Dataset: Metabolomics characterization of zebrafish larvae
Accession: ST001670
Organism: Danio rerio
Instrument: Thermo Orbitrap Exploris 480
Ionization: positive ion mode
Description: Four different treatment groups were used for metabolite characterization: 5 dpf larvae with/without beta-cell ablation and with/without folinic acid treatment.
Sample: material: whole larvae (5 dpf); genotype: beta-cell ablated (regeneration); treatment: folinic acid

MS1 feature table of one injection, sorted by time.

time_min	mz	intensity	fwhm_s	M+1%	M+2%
7.24	677.339	1.0e5	4	-	-
7.24	287.138	9.9e4	3	-	-
7.25	310.113	4.8e5	5	-	-
7.25	358.197	3.9e5	5	22	-
7.25	304.137	3.7e5	4	-	-
7.25	190.107	3.3e5	4	-	-
7.25	551.245	3.2e5	4	-	-
7.25	587.267	2.3e5	4	33	-
7.25	274.092	2.1e5	5	-	-
7.25	117.068	1.9e5	5	-	-
7.25	725.168	1.8e5	3	-	-
7.25	842.426	1.8e5	4	45	-
7.25	473.224	1.6e5	5	39	-
7.25	361.082	1.6e5	4	-	-
7.25	292.103	1.5e5	3	-	-
7.25	375.115	1.4e5	3	-	-
7.25	376.172	1.2e5	7	-	-
7.25	370.052	1.2e5	3	-	-
7.25	215.103	1.1e5	7	-	-
7.25	462.219	1.0e5	4	-	-
7.25	447.209	8.4e4	4	-	-
7.26	186.076	7.6e5	3	-	-
7.26	628.137	7.5e5	4	-	-
7.26	383.122	4.6e5	3	-	-
7.26	625.116	4.4e5	3	21	-
7.26	362.193	4.2e5	4	-	-
7.26	414.127	4.1e5	4	-	-
7.26	213.111	3.0e5	4	-	-
7.26	336.135	2.7e5	4	-	-
7.26	187.108	2.7e5	4	-	-
7.26	393.137	2.5e5	4	-	-
7.26	627.134	2.3e5	3	-	-
7.26	723.152	2.2e5	3	-	-
7.26	343.197	2.2e5	5	-	-
7.26	394.140	2.1e5	3	-	-
7.26	195.100	2.1e5	5	-	-
7.26	75.076	2.0e5	8	-	-
7.26	391.182	2.0e5	3	-	-
7.26	630.072	1.9e5	4	-	-
7.26	302.171	1.8e5	5	-	-
7.26	398.142	1.6e5	3	-	-
7.26	422.123	1.4e5	3	-	-
7.26	550.242	1.4e5	3	-	-
7.26	213.160	1.4e5	5	-	-
7.26	170.092	1.2e5	2	-	-
7.26	168.065	1.2e5	3	-	-
7.26	210.062	1.2e5	4	-	-
7.26	334.161	1.2e5	7	-	-
7.26	146.075	1.0e5	4	-	-
7.26	423.602	9.4e4	4	-	-
7.26	372.095	8.0e4	3	-	-
7.26	377.142	7.9e4	6	-	-
7.27	265.085	4.6e5	5	-	-
7.27	174.015	4.5e5	3	-	-
7.27	98.984	4.3e5	4	-	-
7.27	176.031	3.4e5	4	-	-
7.27	453.235	3.1e5	3	-	-
7.27	174.149	2.9e5	7	-	-
7.27	532.262	2.7e5	3	-	-
7.27	245.113	2.7e5	4	-	-
7.27	227.103	2.3e5	5	-	-
7.27	184.027	2.2e5	4	-	-
7.27	415.058	2.1e5	4	-	-
7.27	297.108	1.8e5	4	-	-
7.27	146.027	1.5e5	4	-	-
7.27	542.311	1.3e5	4	-	-
7.27	272.080	1.1e5	3	-	-
7.27	273.101	1.1e5	7	-	-
7.27	144.065	1.1e5	3	-	-
7.27	548.257	1.0e5	3	-	-
7.28	261.091	7.5e5	4	-	-
7.28	615.155	6.2e5	4	23	-
7.28	324.059	6.0e5	4	-	-
7.28	379.181	5.9e5	4	-	-
7.28	276.144	5.4e5	4	-	-
7.28	375.187	5.1e5	5	-	-
7.28	130.086	3.4e5	7	-	-
7.28	89.055	2.6e5	2	-	-
7.28	335.064	2.5e5	3	-	-
7.28	262.086	2.4e5	5	-	-
7.28	204.098	2.3e5	4	-	-
7.28	499.282	2.3e5	5	-	-
7.28	284.080	2.1e5	5	-	-
7.28	176.113	2.1e5	4	-	-
7.28	432.084	2.1e5	5	-	-
7.28	272.161	2.0e5	5	-	-
7.28	378.177	1.4e5	4	-	-
7.28	191.103	1.3e5	3	-	-
7.28	134.118	1.2e5	5	-	-
7.28	411.260	1.1e5	5	-	-
7.28	218.139	1.0e5	3	-	-
7.28	592.187	9.3e4	3	-	-
7.28	417.162	7.9e4	3	-	-
7.29	343.098	5.8e5	4	-	-
7.29	326.208	5.4e5	13	16	-
7.29	227.167	5.2e5	4	-	-
7.29	363.076	4.9e5	5	-	-
7.29	689.299	3.9e5	5	27	-
7.29	176.092	3.8e5	4	-	-
7.29	432.209	2.7e5	5	-	-
7.29	269.161	2.5e5	4	-	-
7.29	414.235	2.5e5	4	-	-
7.29	318.105	2.4e5	5	-	-
7.29	303.159	2.4e5	3	-	-
7.29	248.113	2.2e5	5	-	-
7.29	398.203	2.1e5	3	-	-
7.29	359.072	2.0e5	3	-	-
7.29	427.061	1.9e5	4	-	-
7.29	213.054	1.8e5	3	-	-
7.29	330.073	1.7e5	3	-	-
7.29	325.043	1.5e5	3	-	-
7.29	260.087	1.3e5	3	-	-
7.29	559.106	1.1e5	3	-	-
7.29	79.024	9.8e4	3	-	-
7.29	127.050	8.8e4	5	-	-
7.29	226.163	8.6e4	5	-	-
7.29	342.094	8.3e4	3	-	-
7.29	489.135	8.1e4	3	-	-
7.30	246.145	6.6e5	5	-	-
7.30	186.059	4.3e5	5	-	-
7.30	243.080	3.7e5	5	-	-
7.30	212.114	3.5e5	4	-	-
7.30	143.081	2.9e5	5	-	-
7.30	174.124	2.7e5	4	-	-
7.30	327.106	2.3e5	3	-	-
7.30	268.104	2.0e5	8	-	-
7.30	547.103	1.6e5	3	-	-
7.30	641.225	1.5e5	3	-	-
7.30	361.172	1.3e5	7	-	-
7.30	483.121	1.3e5	3	-	-
7.32	322.107	2.4e5	4	-	-
7.32	349.055	1.7e5	4	-	-
7.32	168.036	1.6e5	3	-	-
7.32	179.049	1.4e5	4	-	-
7.32	501.171	1.4e5	3	-	-
7.32	427.191	1.3e5	3	-	-
7.32	80.280	1.3e5	5	-	-
7.33	531.149	5.9e5	4	-	-
7.33	675.283	5.8e5	6	34	-
7.33	743.187	5.4e5	3	-	-
7.33	309.129	3.4e5	5	-	-
7.33	106.062	2.2e5	6	-	-
7.33	601.134	2.2e5	8	-	-
7.33	217.118	2.0e5	15	-	-
7.33	163.133	1.9e5	156	-	-
7.33	151.064	1.7e5	4	-	-
7.33	231.988	1.6e5	7	-	-
7.33	85.028	1.3e5	3	-	-
7.33	326.108	1.3e5	5	-	-
7.33	114.091	1.1e5	12	-	-
7.33	303.092	1.1e5	3	-	-
7.33	252.109	9.9e4	5	-	-
7.33	272.124	9.3e4	5	-	-
7.33	247.166	8.0e4	10	-	-
7.34	246.091	7.9e5	7	-	-
7.34	135.060	6.2e5	6	-	-
7.34	149.058	5.9e5	5	-	-
7.34	195.017	5.9e5	6	-	-
7.34	194.033	5.7e5	6	-	-
7.34	234.025	5.5e5	6	-	-
7.34	245.161	4.4e5	4	-	-
7.34	194.118	4.1e5	8	-	-
7.34	216.014	3.8e5	7	-	-
7.34	584.089	3.2e5	7	-	-
7.34	445.061	3.1e5	4	-	-
7.34	162.112	2.9e5	5	-	-
7.34	88.051	2.8e5	4	-	-
7.34	475.144	2.4e5	4	-	-
7.34	576.146	1.7e5	3	-	-
7.34	177.087	1.6e5	5	-	-
7.34	364.107	1.6e5	3	-	-
7.34	131.034	1.4e5	5	-	-
7.34	362.223	1.2e5	3	-	-
7.35	175.071	5.6e5	5	-	-
7.35	845.151	3.3e5	3	-	-
7.35	262.129	2.1e5	5	-	-
7.35	122.996	1.4e5	6	-	-
7.36	405.010	7.4e5	9	-	-
7.36	639.072	4.4e5	5	-	-
7.36	249.999	3.9e5	5	-	-
7.36	304.113	3.3e5	5	-	-
7.36	304.067	3.0e5	5	-	-
7.36	469.130	2.5e5	4	-	-
7.36	198.097	2.1e5	9	-	-
7.36	230.096	1.8e5	3	-	-
7.36	624.258	1.7e5	5	-	-
7.36	533.113	1.6e5	3	-	-
7.36	246.054	1.6e5	6	-	-
7.36	112.051	1.2e5	18	-	-
7.36	123.980	1.1e5	5	-	-
7.37	725.219	3.7e5	4	-	-
7.37	373.171	2.1e5	6	-	-
7.37	175.090	1.7e5	17	-	-
7.37	537.167	1.6e5	5	-	-
7.37	180.087	1.1e5	5	-	-
7.38	455.224	1.8e5	7	-	-
7.39	135.088	6.8e5	4	-	-
7.39	76.038	6.1e5	5	-	-
7.39	342.105	5.9e5	6	-	-
7.39	182.109	5.5e5	5	-	-
7.39	605.286	4.2e5	3	-	-
7.39	105.035	3.9e5	5	-	-
7.39	300.136	3.1e5	5	-	-
7.39	135.085	2.9e5	4	-	-
7.39	105.037	2.8e5	5	-	-
7.39	285.136	2.7e5	5	-	-
7.39	76.037	2.6e5	5	-	-
7.39	818.328	2.4e5	4	-	-
7.39	238.038	2.1e5	3	-	-
7.39	75.787	1.6e5	3	-	-
7.39	731.178	1.6e5	4	-	-
7.39	604.282	1.3e5	3	-	-
7.39	531.203	1.3e5	4	-	-
7.39	239.117	1.0e5	3	-	-
7.39	204.118	9.1e4	7	-	-
7.40	416.034	5.7e5	9	-	-
7.40	705.260	4.2e5	3	-	-
7.40	325.129	3.1e5	5	-	-
7.40	267.125	2.2e5	5	-	-
7.40	442.053	1.9e5	9	-	-
7.40	201.087	1.9e5	3	-	-
7.40	704.257	1.9e5	3	-	-
7.40	564.214	1.7e5	3	-	-
7.40	412.113	1.4e5	3	-	-
7.40	769.317	1.4e5	3	-	-
7.40	80.037	1.3e5	12	-	-
7.40	562.200	1.1e5	3	-	-
7.42	417.161	2.5e5	4	-	-
7.42	353.106	2.4e5	4	-	-
7.42	474.104	2.3e5	3	-	-
7.42	228.115	2.2e5	5	-	-
7.42	491.198	1.9e5	3	-	-
7.42	360.140	1.8e5	3	-	-
7.42	74.024	1.3e5	4	-	-
7.42	474.183	1.1e5	3	-	-
7.42	260.053	1.0e5	3	-	-
7.42	224.059	8.0e4	5	-	-
7.43	263.087	8.1e5	4	-	-
7.43	256.082	7.6e5	5	-	-
7.43	249.108	6.7e5	4	-	-
7.43	289.144	6.7e5	4	-	-
7.43	139.055	5.7e5	3	-	-
7.43	244.137	4.6e5	5	-	-
7.43	88.039	4.5e5	3	-	-
7.43	433.060	3.9e5	5	-	-
7.43	144.065	3.8e5	5	-	-
7.43	406.160	3.5e5	7	-	-
7.43	324.059	3.3e5	4	-	-
7.43	350.120	3.3e5	3	-	-
7.43	398.203	3.1e5	3	-	-
7.43	572.215	2.5e5	3	-	-
7.43	247.094	2.5e5	16	-	-
7.43	335.077	2.2e5	3	-	-
7.43	247.057	2.1e5	3	-	-
7.43	227.103	2.0e5	3	-	-
7.43	191.093	2.0e5	4	-	-
7.43	346.160	1.9e5	5	-	-
7.43	245.077	1.9e5	3	-	-
7.43	187.071	1.8e5	3	-	-
7.43	422.037	1.8e5	9	-	-
7.43	477.183	1.6e5	3	-	-
7.43	348.082	1.6e5	3	-	-
7.43	770.126	1.6e5	4	-	-
7.43	310.113	1.5e5	3	-	-
7.43	545.148	1.5e5	3	-	-
7.43	286.099	1.4e5	3	-	-
7.43	320.145	1.4e5	4	-	-
7.43	480.108	1.4e5	3	-	-
7.43	603.371	1.4e5	3	-	-
7.43	306.130	1.4e5	5	-	-
7.43	377.130	1.3e5	4	-	-
7.43	318.096	1.3e5	2	-	-
7.43	116.034	1.2e5	3	-	-
7.43	174.112	1.1e5	5	-	-
7.43	340.081	1.1e5	3	-	-
7.43	186.076	1.0e5	5	-	-
7.43	361.170	8.6e4	4	-	-
7.44	690.160	8.1e5	3	-	-
7.44	276.119	7.7e5	4	-	-
7.44	255.134	7.0e5	3	-	-
7.44	219.116	6.4e5	7	-	-
7.44	384.129	6.4e5	9	-	-
7.44	319.100	6.0e5	4	-	-
7.44	289.157	5.5e5	4	-	-
7.44	219.005	5.2e5	4	-	-
7.44	416.047	5.1e5	5	-	-
7.44	248.088	4.8e5	5	-	-
7.44	771.129	4.2e5	3	-	-
7.44	275.160	4.1e5	5	-	-
7.44	131.070	4.0e5	9	-	-
7.44	379.084	3.6e5	4	-	-
7.44	268.069	3.3e5	4	-	-
7.44	143.081	3.1e5	5	-	-
7.44	237.016	3.1e5	4	-	-
7.44	273.037	3.0e5	5	-	-
7.44	184.044	2.7e5	3	-	-
7.44	171.096	2.5e5	3	-	-
7.44	512.051	2.2e5	4	-	-
7.44	444.032	2.1e5	5	-	-
7.44	186.016	2.1e5	5	-	-
7.44	689.157	2.1e5	3	-	-
7.44	258.153	2.1e5	4	-	-
7.44	249.072	2.0e5	4	-	-
7.44	76.908	1.9e5	4	-	-
7.44	153.085	1.5e5	3	-	-
7.44	306.076	1.5e5	4	-	-
7.44	364.065	1.5e5	3	-	-
7.44	248.124	1.4e5	4	-	-
7.44	109.028	1.2e5	5	-	-
7.44	252.109	1.2e5	7	-	-
7.44	363.114	1.1e5	2	-	-
7.44	322.124	1.1e5	5	-	-
7.44	344.146	1.1e5	4	-	-
7.44	291.055	1.0e5	3	-	-
7.44	347.023	8.7e4	4	-	-
7.44	484.117	8.0e4	5	-	-
7.45	414.885	3.7e5	4	-	-
7.45	158.129	3.5e5	8	-	-
7.45	495.024	2.4e5	5	-	-
7.45	329.013	2.3e5	4	-	-
7.45	338.076	2.1e5	4	-	-
7.45	73.791	1.6e5	4	-	-
7.45	720.316	1.5e5	3	-	-
7.45	280.964	1.5e5	4	-	-
7.45	394.074	1.5e5	3	-	-
7.45	319.153	9.9e4	3	-	-
7.45	129.066	9.7e4	4	-	-
7.45	516.095	9.1e4	3	-	-
7.46	262.104	6.1e5	4	-	-
7.46	320.157	5.8e5	4	-	-
7.46	161.038	4.4e5	5	-	-
7.46	231.098	3.6e5	5	-	-
7.46	249.047	3.4e5	6	-	-
7.46	425.177	2.9e5	7	-	-
7.46	357.934	2.8e5	5	-	-
7.46	300.984	2.5e5	7	-	-
7.46	241.118	2.1e5	3	-	-
7.46	92.016	1.6e5	4	-	-
7.46	360.207	1.6e5	5	-	-
7.46	259.957	1.5e5	5	-	-
7.46	244.093	1.4e5	3	-	-
7.46	263.028	1.3e5	6	-	-
7.46	292.114	1.2e5	5	-	-
7.46	234.108	1.2e5	3	-	-
7.46	166.072	1.1e5	6	-	-
7.46	346.586	1.1e5	3	-	-
7.46	240.012	1.1e5	8	-	-
7.46	163.071	1.0e5	3	-	-
7.46	160.060	1.0e5	3	-	-
7.46	160.097	9.7e4	20	-	-
7.46	223.054	9.3e4	3	-	-
7.46	221.017	9.2e4	14	-	-
7.47	221.037	5.6e5	5	-	-
7.47	287.064	5.3e5	5	-	-
7.47	231.036	5.1e5	4	-	-
7.47	316.150	5.0e5	4	-	-
7.47	189.123	5.0e5	3	11	-
7.47	193.082	4.7e5	4	-	-
7.47	284.084	4.2e5	4	-	-
7.47	207.005	3.4e5	5	-	-
7.47	267.057	2.8e5	5	-	-
7.47	489.115	2.8e5	4	-	-
7.47	222.001	2.7e5	6	-	-
7.47	127.039	2.7e5	4	-	-
7.47	123.055	2.6e5	13	-	-
7.47	246.108	2.6e5	4	-	-
7.47	146.064	2.4e5	6	-	-
7.47	126.022	2.1e5	5	-	-
7.47	344.086	2.0e5	5	-	-
7.47	274.125	2.0e5	4	-	-
7.47	692.285	1.9e5	4	-	-
7.47	285.119	1.8e5	6	-	-
7.47	221.077	1.8e5	4	-	-
7.47	370.057	1.6e5	3	-	-
7.47	378.151	1.6e5	6	-	-
7.47	725.926	1.6e5	4	-	-
7.47	447.112	1.6e5	5	-	-
7.47	507.027	1.5e5	5	-	-
7.47	199.144	1.5e5	3	-	-
7.47	255.145	1.5e5	5	-	-
7.47	283.019	1.4e5	4	-	-
7.47	459.050	1.3e5	5	-	-
7.47	106.086	1.3e5	5	-	-
7.47	277.968	1.2e5	6	-	-
7.47	224.128	1.1e5	7	-	-
7.47	413.124	1.1e5	4	-	-
7.47	356.145	1.0e5	3	-	-
7.47	148.043	1.0e5	4	-	-
7.47	525.027	9.6e4	5	-	-
7.47	617.024	9.2e4	3	-	-
7.47	384.188	9.1e4	5	-	-
7.47	162.087	8.9e4	3	-	-
7.48	529.971	8.1e5	6	27	16
7.48	218.059	7.2e5	4	-	-
7.48	132.066	6.9e5	7	-	-
7.48	570.999	4.0e5	5	-	-
7.48	522.019	3.7e5	6	-	-
7.48	164.093	3.5e5	7	-	-
7.48	627.950	3.5e5	5	24	24
7.48	190.119	1.8e5	5	-	-
